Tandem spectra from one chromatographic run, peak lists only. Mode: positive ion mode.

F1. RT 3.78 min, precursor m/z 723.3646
Peak ProductMz RA
1 185.1666 75
2 213.1582 100
3 229.1546 58
4 243.1377 33
5 247.1093 35
6 377.1436 29
7 690.6754 22
8 710.8726 22
9 721.2993 22
10 721.3762 33

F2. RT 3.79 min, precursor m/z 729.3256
Peak ProductMz RA
1 129.1058 24
2 229.1565 16
3 355.1584 12
4 415.2583 19
5 562.3270 13
6 698.2808 11
7 726.3397 100
8 726.7082 15
9 726.8380 97
10 727.3408 45

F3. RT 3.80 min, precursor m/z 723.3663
Peak ProductMz RA
1 185.1663 77
2 213.1604 87
3 214.1646 17
4 300.1922 22
5 629.3384 20
6 646.9778 17
7 652.6384 16
8 717.0286 27
9 717.3662 41
10 723.3665 100

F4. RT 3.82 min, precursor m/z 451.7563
Peak ProductMz RA
1 120.0841 8
2 173.1289 100
3 174.1331 17
4 201.1256 8
5 237.1337 11
6 254.1595 29
7 255.1634 11
8 302.1660 8
9 351.7008 13
10 401.2313 10

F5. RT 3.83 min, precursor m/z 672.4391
Peak ProductMz RA
1 136.0773 13
2 147.0829 9
3 159.0941 9
4 183.1548 13
5 211.1477 11
6 258.1070 14
7 415.2335 19
8 542.3243 10
9 655.4120 11
10 672.4348 100

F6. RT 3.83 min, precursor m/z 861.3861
Peak ProductMz RA
1 279.1397 13
2 474.2387 20
3 475.2473 15
4 603.2857 13
5 604.3383 13
6 616.3024 14
7 630.7753 10
8 824.9167 16
9 825.3574 11
10 861.3878 100

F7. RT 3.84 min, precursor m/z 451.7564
Peak ProductMz RA
1 86.0996 18
2 171.1165 10
3 173.1295 100
4 201.1311 15
5 254.1609 17
6 279.1646 15
7 293.1575 10
8 351.7035 23
9 384.1963 10
10 401.2308 17

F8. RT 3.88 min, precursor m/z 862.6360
Peak ProductMz RA
1 749.5234 2
2 860.6114 2
3 860.8822 53
4 861.1326 100
5 862.6366 13

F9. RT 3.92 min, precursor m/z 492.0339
Peak ProductMz RA
1 86.1000 31
2 102.0580 42
3 129.1034 29
4 201.1248 25
5 203.1397 41
6 215.1388 100
7 263.1380 70
8 284.1265 66
9 468.3696 27
10 486.2533 41

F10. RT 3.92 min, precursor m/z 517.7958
Peak ProductMz RA
1 102.0570 28
2 120.0824 22
3 173.1293 92
4 177.1034 15
5 201.0875 100
6 201.1242 65
7 300.1949 15
8 334.1429 13
9 370.2438 24
10 499.3177 14

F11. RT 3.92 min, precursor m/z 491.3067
Peak ProductMz RA
1 86.1003 36
2 129.1057 55
3 197.1304 24
4 203.1421 50
5 215.1395 100
6 263.1371 56
7 284.1215 45
8 285.1283 30
9 416.2116 26
10 468.3642 45

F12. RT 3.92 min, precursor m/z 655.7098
Peak ProductMz RA
1 215.1386 100
2 216.1422 14
3 229.1528 22
4 243.1354 11
5 263.1008 11
6 316.1474 14
7 546.2984 10
8 584.0112 11
9 652.8605 10
10 655.7083 38

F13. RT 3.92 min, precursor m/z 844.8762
Peak ProductMz RA
1 843.1188 49
2 843.3749 100
3 844.8793 8

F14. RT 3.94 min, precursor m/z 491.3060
Peak ProductMz RA
1 86.1000 33
2 102.0593 23
3 129.1047 27
4 155.0835 26
5 203.1393 68
6 256.1268 22
7 284.1235 100
8 355.2813 24
9 383.2736 23
10 468.3662 86

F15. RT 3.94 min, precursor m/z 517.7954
Peak ProductMz RA
1 102.0570 15
2 120.0823 41
3 173.1295 100
4 201.0876 58
5 201.1243 80
6 240.0971 18
7 242.1459 16
8 279.1664 16
9 361.2173 20
10 499.3228 20

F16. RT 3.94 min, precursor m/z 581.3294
Peak ProductMz RA
1 86.0988 14
2 129.1029 41
3 216.0998 13
4 233.1498 23
5 398.2722 11
6 492.2426 16
7 537.6255 15
8 548.7856 13
9 556.7844 17
10 581.3303 100

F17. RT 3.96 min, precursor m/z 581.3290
Peak ProductMz RA
1 129.1022 35
2 186.1247 35
3 187.1404 16
4 226.1172 19
5 229.1547 19
6 517.3357 15
7 523.2894 15
8 556.7927 18
9 579.7472 29
10 581.3309 100

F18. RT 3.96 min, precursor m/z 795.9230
Peak ProductMz RA
1 229.1524 31
2 263.1373 78
3 474.2350 13
4 559.2379 14
5 585.3004 71
6 586.3159 19
7 664.8638 19
8 665.3621 10
9 793.4057 11
10 795.9196 100

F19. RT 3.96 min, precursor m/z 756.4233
Peak ProductMz RA
1 86.0996 14
2 129.1052 12
3 132.1019 11
4 229.1183 11
5 246.1430 21
6 455.2869 37
7 583.3729 17
8 633.8597 17
9 690.8976 14
10 756.4216 100

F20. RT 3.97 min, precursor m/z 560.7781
Peak ProductMz RA
1 132.1044 43
2 201.1216 34
3 215.1399 32
4 223.1044 54
5 251.1028 37
6 314.1734 38
7 380.1432 100
8 381.1535 32
9 398.1671 34
10 497.2303 57

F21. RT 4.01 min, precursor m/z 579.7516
Peak ProductMz RA
1 120.0866 15
2 186.1221 14
3 320.1262 17
4 385.2443 16
5 464.6692 17
6 503.2492 16
7 507.9140 15
8 523.2106 41
9 523.7103 29
10 579.7523 100

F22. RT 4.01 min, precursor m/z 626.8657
Peak ProductMz RA
1 120.0851 7
2 136.0738 7
3 187.1448 8
4 215.1389 100
5 216.1458 21
6 229.1510 8
7 300.1617 6
8 328.2221 8
9 505.8119 5
10 626.8605 23

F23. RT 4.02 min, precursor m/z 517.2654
Peak ProductMz RA
1 86.0993 29
2 171.1128 34
3 187.1465 31
4 197.1299 32
5 215.1393 100
6 233.1527 60
7 265.1172 29
8 284.1947 45
9 346.2339 42
10 385.2499 34

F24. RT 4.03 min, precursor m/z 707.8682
Peak ProductMz RA
1 167.0842 26
2 231.1737 40
3 415.2545 100
4 562.3205 28
5 583.7812 34
6 592.7872 26
7 640.3244 35
8 640.8323 33
9 649.3256 25
10 707.8612 93

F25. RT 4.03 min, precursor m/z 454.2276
Peak ProductMz RA
1 113.0722 33
2 120.0847 40
3 132.1027 40
4 229.1556 46
5 230.0755 100
6 233.1627 21
7 272.1605 29
8 343.1610 64
9 344.1667 22
10 390.1934 23

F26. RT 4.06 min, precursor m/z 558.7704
Peak ProductMz RA
1 185.1290 9
2 201.1214 6
3 251.1064 7
4 298.1438 6
5 316.1492 7
6 486.7328 10
7 509.2307 14
8 509.7454 8
9 510.2307 7
10 558.7678 100

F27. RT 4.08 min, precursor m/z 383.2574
Peak ProductMz RA
1 83.0550 35
2 113.0648 25
3 115.0797 20
4 129.1640 13
5 151.1153 15
6 158.1572 17
7 186.1473 23
8 304.2132 100
9 304.7097 26
10 305.2195 12

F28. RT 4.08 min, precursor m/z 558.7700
Peak ProductMz RA
1 120.0839 16
2 143.1171 20
3 185.1268 27
4 286.1809 14
5 325.1517 29
6 473.7085 18
7 486.2267 20
8 509.2322 16
9 509.7291 14
10 558.7739 100

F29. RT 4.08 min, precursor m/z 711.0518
Peak ProductMz RA
1 116.0704 74
2 120.0815 80
3 129.1046 100
4 432.2286 42
5 452.2480 50
6 536.2939 46
7 557.2982 57
8 584.2783 45
9 635.8352 49
10 708.3769 98

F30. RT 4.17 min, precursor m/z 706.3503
Peak ProductMz RA
1 182.0815 52
2 217.0835 44
3 245.0819 32
4 281.1526 35
5 415.2540 31
6 463.2617 21
7 624.6588 100
8 624.9888 76
9 625.3269 35
10 625.6565 26

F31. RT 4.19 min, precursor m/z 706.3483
Peak ProductMz RA
1 182.0828 23
2 217.0821 31
3 245.0795 26
4 555.3075 15
5 564.6357 15
6 624.6598 65
7 624.9893 100
8 625.3268 49
9 625.6506 19
10 706.3417 23

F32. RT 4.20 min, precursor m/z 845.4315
Peak ProductMz RA
1 319.1866 11
2 415.2535 47
3 416.2636 12
4 562.3257 37
5 778.3928 11
6 786.8868 15
7 836.4286 13
8 843.6253 25
9 843.8707 16
10 845.4372 100

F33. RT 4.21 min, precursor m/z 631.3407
Peak ProductMz RA
1 135.0046 9
2 197.1298 8
3 229.1556 8
4 234.1517 8
5 279.1759 7
6 301.1500 7
7 421.3271 8
8 446.6865 7
9 457.2101 7
10 631.3438 100

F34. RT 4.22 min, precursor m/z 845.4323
Peak ProductMz RA
1 280.1657 12
2 415.2499 41
3 670.5696 9
4 787.3906 9
5 843.3748 14
6 843.4138 10
7 843.5059 10
8 843.6233 13
9 843.8828 13
10 845.4269 100

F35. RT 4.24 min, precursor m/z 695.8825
Peak ProductMz RA
1 120.0859 29
2 166.0854 36
3 258.1063 64
4 329.1835 32
5 357.1756 100
6 393.2399 44
7 428.2125 89
8 429.2134 27
9 527.2831 39
10 613.3311 28

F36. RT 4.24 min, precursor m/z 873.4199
Peak ProductMz RA
1 388.0951 37
2 473.1855 21
3 501.1807 72
4 501.2330 11
5 502.1880 20
6 572.2237 77
7 573.2248 19
8 643.2536 100
9 644.2571 36
10 756.3447 26

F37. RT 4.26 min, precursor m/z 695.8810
Peak ProductMz RA
1 166.0871 24
2 240.0993 20
3 242.1891 20
4 258.1089 85
5 265.1542 44
6 329.1808 26
7 357.1779 96
8 358.1788 20
9 428.2121 100
10 527.2857 48

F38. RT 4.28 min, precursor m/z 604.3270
Peak ProductMz RA
1 120.0821 53
2 187.1489 23
3 215.1381 17
4 229.1540 29
5 304.1307 100
6 322.1421 57
7 387.2104 38
8 435.2169 19
9 490.3008 16
10 557.5098 15

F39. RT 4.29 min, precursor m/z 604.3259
Peak ProductMz RA
1 120.0840 27
2 121.0870 23
3 159.0963 25
4 233.1597 24
5 304.1260 100
6 322.1428 65
7 387.2083 24
8 435.2236 24
9 443.7606 25
10 580.2581 23

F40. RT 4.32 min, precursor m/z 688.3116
Peak ProductMz RA
1 159.0938 81
2 240.0986 97
3 290.1341 38
4 301.1528 67
5 318.1345 34
6 318.1834 58
7 371.1381 100
8 529.2271 23
9 557.2144 73
10 558.2191 30

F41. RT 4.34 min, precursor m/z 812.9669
Peak ProductMz RA
1 129.1056 20
2 342.1977 15
3 415.2520 31
4 583.3820 14
5 634.3421 14
6 690.3815 16
7 718.9186 14
8 797.2220 13
9 810.4111 17
10 812.9680 100

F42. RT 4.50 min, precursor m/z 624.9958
Peak ProductMz RA
1 120.0826 11
2 207.1106 28
3 229.1545 14
4 235.1086 20
5 256.1691 12
6 412.1355 10
7 606.1583 10
8 622.0299 100
9 623.0262 40
10 624.9866 12

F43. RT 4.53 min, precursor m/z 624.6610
Peak ProductMz RA
1 120.0860 9
2 159.0916 9
3 172.0705 7
4 207.1165 18
5 215.1411 8
6 229.1587 9
7 425.7488 7
8 615.1394 9
9 622.0271 100
10 623.0197 45

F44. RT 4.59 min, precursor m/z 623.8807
Peak ProductMz RA
1 129.1027 7
2 132.1064 10
3 183.1116 5
4 185.1664 6
5 187.1430 14
6 229.1524 6
7 474.2795 5
8 579.0545 5
9 621.3249 8
10 622.0286 100

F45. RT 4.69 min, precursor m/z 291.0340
Peak ProductMz RA
1 123.0004 11
2 128.0724 4
3 129.0712 11
4 130.0716 4
5 145.0521 5
6 158.9787 100
7 159.9866 5
8 160.9742 27
9 165.0734 4
10 225.0437 4

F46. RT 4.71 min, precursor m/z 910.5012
Peak ProductMz RA
1 169.1335 62
2 229.1526 100
3 373.1479 21
4 425.2770 30
5 458.2386 49
6 486.2309 73
7 487.2343 40
8 583.2846 33
9 654.3533 47
10 682.3478 93

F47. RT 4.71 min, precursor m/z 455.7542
Peak ProductMz RA
1 120.0818 15
2 169.1312 12
3 200.1389 11
4 229.1537 100
5 237.9974 10
6 259.1090 34
7 316.1282 15
8 340.1357 11
9 346.1642 16
10 373.1537 29

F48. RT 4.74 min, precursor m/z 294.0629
Peak ProductMz RA
1 91.0548 3
2 128.0643 7
3 129.0723 16
4 132.9697 3
5 158.9783 100
6 159.9818 8
7 160.9749 73
8 161.9791 4
9 162.0241 6
10 162.9770 8

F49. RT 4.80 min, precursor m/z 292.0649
Peak ProductMz RA
1 115.0568 3
2 123.0008 14
3 128.0669 4
4 129.0716 14
5 132.9631 4
6 158.9776 100
7 159.9823 8
8 160.9739 59
9 161.9791 6
10 205.0994 5

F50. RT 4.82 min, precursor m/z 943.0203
Peak ProductMz RA
1 414.2921 89
2 715.4243 81
3 728.6887 82
4 755.8901 89
5 761.4291 90
6 765.0336 81
7 887.9579 88
8 891.3319 100
9 902.7240 77
10 940.9409 79

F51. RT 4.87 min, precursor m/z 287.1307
Peak ProductMz RA
1 159.0640 5
2 164.0632 6
3 165.0714 100
4 166.0786 77
5 167.0814 20
6 189.0659 9
7 201.0525 29
8 202.0534 11
9 203.0420 12
10 204.0506 11

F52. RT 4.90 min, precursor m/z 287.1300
Peak ProductMz RA
1 91.0582 9
2 93.0714 8
3 111.0480 6
4 165.0695 88
5 166.0787 100
6 166.1277 7
7 180.9874 7
8 196.0627 8
9 201.0453 29
10 203.0412 12

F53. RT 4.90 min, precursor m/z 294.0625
Peak ProductMz RA
1 123.0025 5
2 124.0084 3
3 128.0657 8
4 129.0724 12
5 158.9777 100
6 159.9823 13
7 160.9746 77
8 161.9773 7
9 162.9725 11
10 205.1022 5

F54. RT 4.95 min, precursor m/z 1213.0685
Peak ProductMz RA
1 263.1613 9
2 275.0388 100
3 275.1195 9
4 276.0393 19
5 277.0363 52
6 814.1389 11
7 879.1406 10
8 922.0004 18
9 1036.4120 11
10 1171.6201 9

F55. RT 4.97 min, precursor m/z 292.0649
Peak ProductMz RA
1 123.0027 9
2 128.0642 10
3 129.0717 13
4 158.9775 100
5 159.9808 10
6 160.9747 54
7 205.1010 4
8 240.0697 2

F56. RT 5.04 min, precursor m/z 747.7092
Peak ProductMz RA
1 104.0558 38
2 201.0684 27
3 218.0944 21
4 229.0605 27
5 246.0900 62
6 315.1069 20
7 333.1229 37
8 704.3708 27
9 741.7108 28
10 747.7111 100

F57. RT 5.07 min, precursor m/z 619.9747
Peak ProductMz RA
1 170.0661 13
2 188.1052 14
3 216.0970 14
4 275.0352 100
5 340.1852 14
6 340.9114 17
7 513.4846 14
8 539.9953 19
9 544.8690 15
10 551.7928 14

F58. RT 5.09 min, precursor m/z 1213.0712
Peak ProductMz RA
1 275.0397 100
2 276.0368 5
3 276.0532 6
4 277.0365 59
5 278.0409 10
6 279.0381 5
7 292.0620 6
8 294.0653 5
9 847.4911 4
10 922.0033 28

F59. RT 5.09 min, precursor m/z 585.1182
Peak ProductMz RA
1 158.9765 14
2 160.9736 8
3 233.1326 5
4 275.0386 100
5 276.0412 26
6 277.0340 79
7 278.0393 13
8 279.0324 15
9 396.6982 5
10 432.2307 5

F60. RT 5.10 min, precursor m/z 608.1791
Peak ProductMz RA
1 158.9759 27
2 160.9733 19
3 188.0990 8
4 242.1003 7
5 275.0374 100
6 276.0388 13
7 277.0381 63
8 278.0332 8
9 279.0403 11
10 399.3282 7

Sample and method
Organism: Homo sapiens
Mass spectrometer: maXis
Material: sputum
Method: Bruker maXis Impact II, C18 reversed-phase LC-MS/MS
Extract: ethyl acetate and methanol
Clinical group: cystic fibrosis
Study: Longitudinal CF Sputum Samples
MassIVE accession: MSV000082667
